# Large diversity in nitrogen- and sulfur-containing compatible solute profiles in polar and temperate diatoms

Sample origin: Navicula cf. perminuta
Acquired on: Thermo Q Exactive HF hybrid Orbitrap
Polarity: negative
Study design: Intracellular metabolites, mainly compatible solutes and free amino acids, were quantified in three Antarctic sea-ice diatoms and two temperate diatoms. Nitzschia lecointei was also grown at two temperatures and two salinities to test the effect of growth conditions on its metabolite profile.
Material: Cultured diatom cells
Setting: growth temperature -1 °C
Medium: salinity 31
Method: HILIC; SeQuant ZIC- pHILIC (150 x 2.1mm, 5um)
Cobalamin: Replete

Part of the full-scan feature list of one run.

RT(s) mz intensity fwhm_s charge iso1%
1225 112.985 1.5e5 33 - -
1226 60.869 5.4e5 20 - -
1227 140.046 3.6e5 10 - -
1227 123.019 3.4e5 9 - -
1227 227.470 2.1e5 32 - -
1227 110.024 1.8e5 34 - -
1227 129.030 1.1e5 11 - -
1227 141.066 1.1e5 11 - -
1228 60.957 3.0e5 11 - -
1228 114.935 1.3e5 35 - -
1228 280.906 1.1e5 12 - -
1229 60.979 2.7e5 11 - -
1229 92.049 2.7e5 9 - -
1229 264.900 1.5e5 17 - -
1229 95.979 1.5e5 30 - -
1230 149.008 1.2e5 9 - -
1232 164.939 1.6e5 32 - -
1232 142.040 1.5e5 10 - -
1233 60.967 3.3e5 24 - -
1233 166.054 1.5e5 78 - -
1233 157.012 1.1e5 6 - -
1234 61.017 4.0e5 10 - -
1234 157.123 2.2e5 20 - -
1234 255.901 1.7e5 9 - -
1235 190.918 1.4e5 21 - -
1235 135.067 1.2e5 8 - -
1235 156.041 1.0e5 8 - -
1236 246.930 9.8e4 9 - -
1237 244.906 9.7e4 9 - -
1238 161.046 4.3e5 8 - -
1238 198.078 3.4e5 10 - -
1238 110.043 2.3e5 31 - -
1238 214.081 2.3e5 10 - -
1238 178.062 2.2e5 25 - -
1238 184.062 2.0e5 25 - -
1238 294.904 1.8e5 47 - -
1238 73.028 1.6e5 20 - -
1238 394.851 1.3e5 12 - -
1239 108.019 6.5e5 4 - -
1239 69.008 6.3e5 10 - -
